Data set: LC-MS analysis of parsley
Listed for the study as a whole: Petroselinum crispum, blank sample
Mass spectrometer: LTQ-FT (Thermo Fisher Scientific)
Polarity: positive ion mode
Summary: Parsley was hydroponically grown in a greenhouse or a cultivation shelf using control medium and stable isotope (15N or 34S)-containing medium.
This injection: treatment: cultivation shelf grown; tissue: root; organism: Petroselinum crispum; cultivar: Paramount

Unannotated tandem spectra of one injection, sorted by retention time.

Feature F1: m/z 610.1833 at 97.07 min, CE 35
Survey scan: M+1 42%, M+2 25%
**> 50 %** 355.115
**5–20 %** 267.013,281.177,591.458,221.023
**≤ 5 %** 371.038,284.975,251.059

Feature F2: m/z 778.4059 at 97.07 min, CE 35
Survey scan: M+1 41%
**> 50 %** 760.538
**20–50 %** 759.571,390.446
**5–20 %** 362.221,626.469,319.027,389.805,372.288,703.524,608.477,732.629,742.561,348.239,320.319,346.259,408.282,305.738,534.473

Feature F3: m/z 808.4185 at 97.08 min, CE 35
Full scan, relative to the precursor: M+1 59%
**> 50 %** 790.522
**20–50 %** 791.543,612.506,558.493,500.445,733.426,687.503,715.491,501.563,746.579
**5–20 %** 630.483,559.521,584.628,613.599,688.527,772.632,670.571,669.576

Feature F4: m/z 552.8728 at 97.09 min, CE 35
**> 50 %** 534.549
**20–50 %** 535.501
**5–20 %** 507.377,361.301,363.350,503.391,496.317,441.463,521.291,380.861,426.351,525.467,415.459,506.041,499.314,423.355,523.791,495.179

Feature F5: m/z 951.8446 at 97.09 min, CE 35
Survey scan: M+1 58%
**> 50 %** 936.024
**20–50 %** 697.631,935.362
**5–20 %** 431.215,933.331,701.407
**≤ 5 %** 934.286,433.085,696.845,725.145,655.686,683.580,758.519,449.317,496.561,821.304,919.519,853.214

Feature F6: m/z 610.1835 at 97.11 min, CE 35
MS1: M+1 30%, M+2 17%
**> 50 %** 355.099
**20–50 %** 356.218
**5–20 %** 267.002,281.107,221.138
**≤ 5 %** 371.075,592.431,268.055,284.943

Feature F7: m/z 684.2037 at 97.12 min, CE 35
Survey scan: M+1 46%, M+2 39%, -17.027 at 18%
**> 50 %** 429.096,665.527
**20–50 %** 341.045,666.654
**5–20 %** 441.427,355.129,358.914,431.380,633.778,333.174,456.735,609.702,597.459,551.129,311.326,419.479,623.482,538.579

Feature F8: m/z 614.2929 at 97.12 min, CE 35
**> 50 %** 357.077,358.107,595.500,356.207
**20–50 %** 597.327,596.402,355.192,359.104,269.061,415.332,598.426
**5–20 %** 282.117,577.675,567.533,553.490,283.199,268.067,483.266

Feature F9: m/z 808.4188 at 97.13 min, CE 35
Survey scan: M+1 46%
**> 50 %** 790.503,558.414,791.571
**20–50 %** 612.464,715.493,687.533,501.531,733.505,500.475,613.519,746.604,559.533,630.515
**5–20 %** 688.431,772.574,502.491,762.525,584.429

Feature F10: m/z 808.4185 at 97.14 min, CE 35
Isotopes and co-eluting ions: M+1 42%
**> 50 %** 790.641,558.480
**20–50 %** 612.448,687.512,500.464,715.549,630.454,733.598,746.543,584.508,501.467,772.501
**5–20 %** 789.819,744.558,669.531,568.537,540.491,762.525

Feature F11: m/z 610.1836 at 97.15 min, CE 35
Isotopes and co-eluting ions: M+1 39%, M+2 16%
**> 50 %** 355.125
**20–50 %** 356.094
**5–20 %** 266.995,281.095,221.085
**≤ 5 %** 370.992,268.000,285.038,592.371

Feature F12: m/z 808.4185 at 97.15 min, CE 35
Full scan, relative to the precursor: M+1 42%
**> 50 %** 790.536,791.602
**20–50 %** 558.458,612.502,687.445,715.490,501.453,613.563,500.533,559.510,630.374,733.390
**5–20 %** 746.593,734.459,688.486,560.491,502.508,716.600

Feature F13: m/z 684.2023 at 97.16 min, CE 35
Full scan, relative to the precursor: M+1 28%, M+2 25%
**> 50 %** 429.134,665.636
**20–50 %** 341.011,355.144
**5–20 %** 609.248,640.378,647.772,666.799,511.103,639.476,365.375,325.103,614.396,623.339,554.449,651.922,431.420,467.379

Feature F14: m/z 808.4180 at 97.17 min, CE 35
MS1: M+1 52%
**> 50 %** 790.455,612.485,558.571
**20–50 %** 687.445,733.552,715.462,500.513,746.647
**5–20 %** 501.490,584.555,630.512,483.478,772.630,669.503,568.432,540.546,586.512,560.546

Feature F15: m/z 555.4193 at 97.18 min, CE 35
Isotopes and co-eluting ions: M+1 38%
**> 50 %** 363.317
**20–50 %** 365.307,415.405,457.464,443.436,405.460,537.439
**5–20 %** 471.530,417.424,499.533,429.447,513.496,403.445,419.474,377.393,279.226,375.354,527.552

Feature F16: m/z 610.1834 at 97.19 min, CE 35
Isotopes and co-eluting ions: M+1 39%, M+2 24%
**> 50 %** 355.107
**20–50 %** 356.160
**5–20 %** 266.976,281.114,370.883,221.103
**≤ 5 %** 267.951,592.837,282.070,284.945,577.047

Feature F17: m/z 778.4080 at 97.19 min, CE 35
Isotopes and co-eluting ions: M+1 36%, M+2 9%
**> 50 %** 760.454,761.507,390.380
**20–50 %** 362.341,408.376
**5–20 %** 391.360,703.512,534.416,608.432,372.323,459.321,320.337,363.415,589.999,626.248,516.498,394.321,609.525

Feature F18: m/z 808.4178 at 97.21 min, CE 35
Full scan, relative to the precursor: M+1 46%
**> 50 %** 790.486,558.497,612.431
**20–50 %** 687.431,500.506,715.485,733.469,746.598,501.498,772.461
**5–20 %** 630.515,560.514,744.578,568.557,584.531,671.571,483.571,586.529

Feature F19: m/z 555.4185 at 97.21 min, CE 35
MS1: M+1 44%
**> 50 %** 363.295
**20–50 %** 365.404,457.443,415.350
**5–20 %** 537.458,405.430,403.490,443.544,417.407,429.436,499.442,419.356,471.517,513.523,377.435,265.152,431.476,389.303

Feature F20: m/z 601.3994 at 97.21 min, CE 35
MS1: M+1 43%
**> 50 %** 583.499
**5–20 %** 483.378,415.297,548.461,566.528,565.451
**≤ 5 %** 520.569,471.486,465.526,485.524,385.345,582.479,484.590

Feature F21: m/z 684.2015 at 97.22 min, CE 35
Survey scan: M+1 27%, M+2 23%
**> 50 %** 429.085,341.183,665.383
**20–50 %** 623.447
**5–20 %** 637.501,666.659,431.314,527.379,606.311,430.496,325.134,432.252,355.202,626.526,535.612,284.339,625.486,624.603

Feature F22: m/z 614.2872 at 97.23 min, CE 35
**> 50 %** 357.083,358.123,595.466,356.229
**20–50 %** 596.460,553.451,359.201,355.165,415.227,597.446,483.352
**5–20 %** 269.148,283.231,282.215,567.556,571.599,467.417,373.335

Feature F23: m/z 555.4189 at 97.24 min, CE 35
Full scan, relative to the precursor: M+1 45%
**> 50 %** 363.273
**20–50 %** 457.458,365.349,405.324,443.475,429.452,403.356
**5–20 %** 417.378,537.386,499.434,415.392,431.431,375.388,419.435,513.500,377.411,364.373,279.244

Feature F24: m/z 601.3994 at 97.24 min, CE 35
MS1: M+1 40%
**> 50 %** 583.500
**5–20 %** 483.392,415.303,548.458,566.518
**≤ 5 %** 565.437,485.421,471.400,484.352

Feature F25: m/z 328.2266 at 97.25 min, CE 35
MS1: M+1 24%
**> 50 %** 286.274
**20–50 %** 268.257,310.275
**5–20 %** 309.248,270.261,285.274,284.260
**≤ 5 %** 300.300,260.277,271.271,258.248,213.163,228.195

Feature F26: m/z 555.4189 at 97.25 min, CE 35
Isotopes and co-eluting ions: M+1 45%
**> 50 %** 363.287
**20–50 %** 365.301,371.325,457.411,405.354,364.308,403.375,415.376
**5–20 %** 417.466,443.406,499.490,431.470,377.393,416.389,444.386,419.479,513.495,538.587

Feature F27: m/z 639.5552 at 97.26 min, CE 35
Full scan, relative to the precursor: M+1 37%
**> 50 %** 389.366,406.920,621.527
**20–50 %** 387.214,622.568
**5–20 %** 611.692,369.229,390.404,371.280,388.443,219.104,408.057,405.654,319.168,204.916,430.027,345.429,191.075

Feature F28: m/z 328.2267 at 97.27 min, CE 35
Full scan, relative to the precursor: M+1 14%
**> 50 %** 286.283
**20–50 %** 268.243,310.346
**5–20 %** 309.207,270.253,285.332,284.261
**≤ 5 %** 242.210,300.332,260.084,258.264,249.273,228.135

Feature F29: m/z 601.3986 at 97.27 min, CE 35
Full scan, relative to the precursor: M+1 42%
**> 50 %** 583.466
**5–20 %** 548.473,483.370,415.238,566.524,565.505
**≤ 5 %** 471.431,385.340,484.374,485.462,538.478,520.431

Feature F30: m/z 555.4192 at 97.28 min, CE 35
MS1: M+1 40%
**> 50 %** 363.262
**20–50 %** 365.347,371.310,364.302,457.461,417.467,443.481
**5–20 %** 377.354,415.491,403.398,429.437,513.448,279.285,471.360,485.473,445.415,472.542,419.407

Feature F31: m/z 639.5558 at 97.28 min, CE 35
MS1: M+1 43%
**> 50 %** 389.201,406.947
**20–50 %** 621.553,387.223,622.591
**5–20 %** 390.382,369.360,611.612,205.027,371.347,406.235,430.156,219.032,612.549,408.039
**≤ 5 %** 595.136,579.577,608.465

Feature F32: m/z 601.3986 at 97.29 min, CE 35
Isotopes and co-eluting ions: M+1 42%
**> 50 %** 583.482
**20–50 %** 584.487
**5–20 %** 483.424,566.511,548.445,484.397
**≤ 5 %** 565.611,485.424,549.579,471.436,465.374,567.519

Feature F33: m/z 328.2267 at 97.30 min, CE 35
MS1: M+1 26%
**> 50 %** 286.265
**20–50 %** 268.230,310.240
**5–20 %** 270.267,309.215,284.250
**≤ 5 %** 300.264,260.314,242.131,183.057,244.207,258.232,257.197,200.137,269.309

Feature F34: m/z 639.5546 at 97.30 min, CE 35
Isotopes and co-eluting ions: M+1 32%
**> 50 %** 621.560,389.397,407.194
**20–50 %** 387.268,620.737,371.355,611.498,369.285
**5–20 %** 579.594,622.448,607.448,603.553,578.523,604.223,219.151,597.567,551.272,331.145

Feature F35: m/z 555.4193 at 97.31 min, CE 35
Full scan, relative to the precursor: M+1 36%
**> 50 %** 363.277
**20–50 %** 457.399,365.305,371.215,364.343,405.458
**5–20 %** 403.356,429.493,443.458,415.338,417.354,499.524,377.381,471.417,473.473,419.330,430.396,416.324

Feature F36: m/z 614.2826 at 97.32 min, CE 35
**> 50 %** 357.179,358.217,595.512,553.453,597.381,415.420
**20–50 %** 359.123,356.269,554.520,596.518,571.470,572.526,567.833,269.049,355.134
**5–20 %** 267.087,525.595,367.131

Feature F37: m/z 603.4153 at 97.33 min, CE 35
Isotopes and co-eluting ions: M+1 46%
**> 50 %** 409.350
**20–50 %** 584.531
**5–20 %** 585.481
**≤ 5 %** 567.478,484.478

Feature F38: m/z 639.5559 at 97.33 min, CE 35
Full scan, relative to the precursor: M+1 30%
**> 50 %** 389.281,621.519
**20–50 %** 407.015,387.436,620.688
**5–20 %** 611.598,369.347,371.345,622.650,219.099,567.394,579.445,607.349,404.914,386.778,593.468,319.121,406.354

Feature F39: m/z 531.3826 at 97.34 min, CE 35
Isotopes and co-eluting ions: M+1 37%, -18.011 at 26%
**> 50 %** 471.440,489.424
**5–20 %** 513.466,433.350,373.346,503.554,387.330,363.361,502.552,461.537,391.441,443.456,347.325,419.389,442.660,512.411,389.346,405.427

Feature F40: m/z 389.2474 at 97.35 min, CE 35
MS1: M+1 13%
**> 50 %** 371.301,275.131,259.184
**20–50 %** 277.235,276.164
**5–20 %** 236.117,287.259,342.291,247.161,261.144,231.156,244.179,257.166,273.166,249.161,343.312,361.354,301.209

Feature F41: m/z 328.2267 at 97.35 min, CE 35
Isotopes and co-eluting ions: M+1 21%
**> 50 %** 286.301
**20–50 %** 268.237,287.301
**5–20 %** 269.261,310.260,270.261,285.352,311.236,271.202,284.263
**≤ 5 %** 242.216,300.170,260.226,258.301,243.178

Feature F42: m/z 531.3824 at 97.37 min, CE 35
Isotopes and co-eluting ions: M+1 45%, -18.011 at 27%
**> 50 %** 471.444,489.438
**5–20 %** 373.369,513.482,387.420,502.533,433.416,363.338,503.565,391.406,345.371,512.578,432.397,443.493,343.310,447.536,461.529,501.486

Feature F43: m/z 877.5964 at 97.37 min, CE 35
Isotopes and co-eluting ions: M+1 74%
**> 50 %** 817.727
**20–50 %** 775.733,757.776,835.786,816.875,565.571,859.050,733.741,715.536
**5–20 %** 697.773,859.833,723.197,732.932,705.322,647.381,686.922,833.569,489.484

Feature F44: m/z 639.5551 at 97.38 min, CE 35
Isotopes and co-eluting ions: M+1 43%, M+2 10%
**> 50 %** 621.578,389.301,406.890
**20–50 %** 387.284,620.552,611.665,371.203
**5–20 %** 369.327,551.490,579.521,509.328,218.976,603.174,205.090,607.341,391.477,249.034,603.955

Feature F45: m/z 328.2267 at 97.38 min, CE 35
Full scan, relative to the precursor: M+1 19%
**> 50 %** 286.281
**20–50 %** 268.241,287.267
**5–20 %** 269.262,310.259,270.233,285.262,311.246,271.247
**≤ 5 %** 284.280,260.166,242.233,300.304,258.281

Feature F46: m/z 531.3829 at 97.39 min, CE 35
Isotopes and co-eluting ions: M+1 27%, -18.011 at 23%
**> 50 %** 471.444,489.597
**5–20 %** 488.968,513.462,373.442,345.281,387.342,433.478,461.473,443.430,512.502,391.439,363.415,502.427
**≤ 5 %** 403.425,419.393,503.595,343.352

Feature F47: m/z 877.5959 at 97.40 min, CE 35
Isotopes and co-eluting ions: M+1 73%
**> 50 %** 817.777,757.475
**20–50 %** 775.794,835.643,859.676,816.750,858.622,775.180,565.583,715.594
**5–20 %** 547.529,645.813,629.611,689.116,687.504,733.549,834.699,697.549

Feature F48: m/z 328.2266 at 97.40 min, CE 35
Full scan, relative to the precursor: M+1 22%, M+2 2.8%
**> 50 %** 286.294
**20–50 %** 268.244,287.286
**5–20 %** 310.298,269.290,270.236,311.246,284.248,271.272
**≤ 5 %** 260.231,300.252,242.232,244.231,258.258,183.102

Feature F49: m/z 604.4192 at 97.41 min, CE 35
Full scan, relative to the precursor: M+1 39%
**> 50 %** 409.312
**20–50 %** 410.301
**≤ 5 %** 585.520

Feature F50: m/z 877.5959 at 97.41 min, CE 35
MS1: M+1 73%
**> 50 %** 817.611
**20–50 %** 835.595,715.721,775.546,757.607,818.759,697.570,547.480,776.840
**5–20 %** 836.504,758.790,860.900,647.657,743.405,776.169,733.634,607.437,659.512

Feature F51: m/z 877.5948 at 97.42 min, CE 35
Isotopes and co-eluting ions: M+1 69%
**> 50 %** 817.639,757.827,775.630,816.500
**20–50 %** 835.526,715.649,859.646,565.518,547.324
**5–20 %** 858.437,756.888,697.650,734.089,689.559,834.793,589.638,588.672,705.660

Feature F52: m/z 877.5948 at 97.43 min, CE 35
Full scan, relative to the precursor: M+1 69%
**> 50 %** 817.573,757.622,775.592,835.530
**20–50 %** 715.663,818.583
**5–20 %** 733.625,697.668,860.557,859.618,716.745,547.566,836.692,587.451,647.523,758.843,687.648,615.516

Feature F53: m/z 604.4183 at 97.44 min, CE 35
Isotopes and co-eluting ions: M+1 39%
**> 50 %** 409.315
**20–50 %** 410.325

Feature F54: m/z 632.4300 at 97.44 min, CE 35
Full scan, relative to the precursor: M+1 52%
**> 50 %** 572.516,502.513
**20–50 %** 512.471,503.582
**5–20 %** 613.549,446.451,614.613,530.494,571.404,590.575,589.531,430.274,386.375,388.427,345.310,346.368,344.311,244.196

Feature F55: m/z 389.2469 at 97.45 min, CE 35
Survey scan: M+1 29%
**> 50 %** 371.320,275.159,259.198
**20–50 %** 277.214,276.223
**5–20 %** 244.120,287.219,257.130,261.166,247.228,231.176,361.340,235.155,249.191,269.166,217.189,273.222,233.134

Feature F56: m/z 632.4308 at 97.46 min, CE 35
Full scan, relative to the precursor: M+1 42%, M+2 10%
**> 50 %** 572.540,502.470
**20–50 %** 512.505,503.508,571.924,613.561,614.592
**5–20 %** 446.484,589.726,530.523,386.398,590.724,370.297,356.289,304.297,411.345,388.011,430.389

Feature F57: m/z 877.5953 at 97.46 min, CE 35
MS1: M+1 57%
**> 50 %** 817.547,757.631
**20–50 %** 775.555,835.392,715.569
**5–20 %** 818.661,836.688,860.262,716.714,697.804,547.514,776.671,758.634,859.389,733.674,793.509,589.689,723.483

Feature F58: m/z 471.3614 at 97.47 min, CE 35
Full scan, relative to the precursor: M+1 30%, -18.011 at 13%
**> 50 %** 453.341,373.407,387.334,443.473,345.357
**20–50 %** 343.322,329.305,401.462,359.378,442.400,429.442,331.396,357.350,415.417,371.343,317.265
**5–20 %** 386.330,344.346

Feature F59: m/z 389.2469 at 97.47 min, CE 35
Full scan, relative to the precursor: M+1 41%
**> 50 %** 371.303,275.135
**20–50 %** 259.205,277.272,276.192
**5–20 %** 287.291,257.154,244.237,261.207,231.136,247.175,235.065,217.115,273.157,249.139,301.273,361.393,229.094

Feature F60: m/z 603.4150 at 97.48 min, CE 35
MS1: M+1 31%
**> 50 %** 409.311
**20–50 %** 410.323

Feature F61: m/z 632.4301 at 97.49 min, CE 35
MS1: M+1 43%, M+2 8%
**> 50 %** 572.582,502.480
**20–50 %** 512.618,613.573,503.518,614.587,571.634
**5–20 %** 446.366,530.401,590.597,386.436,388.389,589.648,387.369,307.204,304.368,573.582,404.442

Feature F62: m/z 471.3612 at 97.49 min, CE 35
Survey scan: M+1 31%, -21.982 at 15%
**> 50 %** 373.295,387.356,453.405,345.315,443.457
**20–50 %** 372.346,329.282,359.340,343.292,401.474,442.462,429.455,357.179,386.318,261.164,344.328,331.248
**5–20 %** 415.458

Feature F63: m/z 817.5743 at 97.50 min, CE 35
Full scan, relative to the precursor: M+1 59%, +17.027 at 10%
**> 50 %** 757.763,775.623
**20–50 %** 715.574,799.630,697.618
**5–20 %** 639.435,756.819,689.550,687.600,591.536,798.449,645.688,733.730,659.642,473.420,629.193,658.469,587.597

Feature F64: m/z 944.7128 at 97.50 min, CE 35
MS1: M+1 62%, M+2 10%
**> 50 %** 572.575,926.798,884.979,816.806,884.329,925.816
**20–50 %** 843.727,814.204,902.773,272.274,502.721,443.409,503.532,614.772,797.778,554.391,514.432,621.400

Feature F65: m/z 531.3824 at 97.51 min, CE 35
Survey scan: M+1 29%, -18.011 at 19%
**> 50 %** 471.482,489.466,472.499,490.536
**5–20 %** 473.445,513.526,373.406,514.507,387.336,433.348,391.364,345.380,443.508,461.533,502.483,432.345,363.416,447.453

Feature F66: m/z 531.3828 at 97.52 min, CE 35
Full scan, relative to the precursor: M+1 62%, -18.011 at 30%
**> 50 %** 471.483,489.573,472.474,490.596
**5–20 %** 488.861,513.493,514.529,373.337,387.320,433.350,363.388,473.452,345.342,401.354,461.503,443.469,372.297,405.370

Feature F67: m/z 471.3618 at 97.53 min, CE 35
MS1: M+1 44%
**> 50 %** 387.443,373.356,453.447,345.311,443.468,329.340
**20–50 %** 343.284,401.387,359.383,429.451,442.421,357.283,344.337,317.271,247.123
**5–20 %** 331.373,371.422,400.473

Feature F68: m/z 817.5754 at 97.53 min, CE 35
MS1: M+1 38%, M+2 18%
**> 50 %** 757.745,775.868,757.027,715.605
**20–50 %** 639.412,799.680,775.210,697.675
**5–20 %** 689.687,591.297,631.485,629.506,798.776,569.537,573.563,621.480,605.613,657.587

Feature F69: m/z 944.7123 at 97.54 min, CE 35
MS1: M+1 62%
**> 50 %** 884.781,816.233,512.584,926.665,572.684
**20–50 %** 902.707,554.389,824.794,443.651,817.003,797.500,639.782,458.518,322.356,925.743,749.061,544.123,688.266

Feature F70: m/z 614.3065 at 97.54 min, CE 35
**> 50 %** 572.561,357.150,596.563,595.433,415.220,597.485,358.159,356.219,553.449,554.489
**20–50 %** 359.170,269.102,567.663,441.283,571.774,355.238,545.495,573.521

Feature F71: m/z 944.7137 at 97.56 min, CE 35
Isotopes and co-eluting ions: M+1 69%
**> 50 %** 884.750,926.671,816.686,756.736,512.590,927.354,925.828,502.301,572.521
**20–50 %** 537.883,614.609,444.498,699.091,814.890,912.671,882.007,824.398,442.219

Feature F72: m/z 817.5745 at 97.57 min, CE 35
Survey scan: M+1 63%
**> 50 %** 757.751,775.569
**20–50 %** 799.703
**5–20 %** 639.459,715.848,697.696,591.458,621.247,657.464,689.536,513.455,798.897,756.860,771.437,729.849,713.474,789.680,715.169

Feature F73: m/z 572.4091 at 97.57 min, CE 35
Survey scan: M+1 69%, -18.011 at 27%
**> 50 %** 530.517,512.521
**20–50 %** 554.564
**5–20 %** 444.368,406.424,553.655,474.383,458.408,372.392,544.493,430.504,531.407,529.484,484.507,483.464,473.399,513.423,384.320

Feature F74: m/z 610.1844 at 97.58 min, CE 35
**> 50 %** 355.099
**20–50 %** 267.072
**5–20 %** 591.435,281.104,371.013,549.385,221.158
**≤ 5 %** 592.548,285.010,576.997,415.251,489.031,551.431,251.051
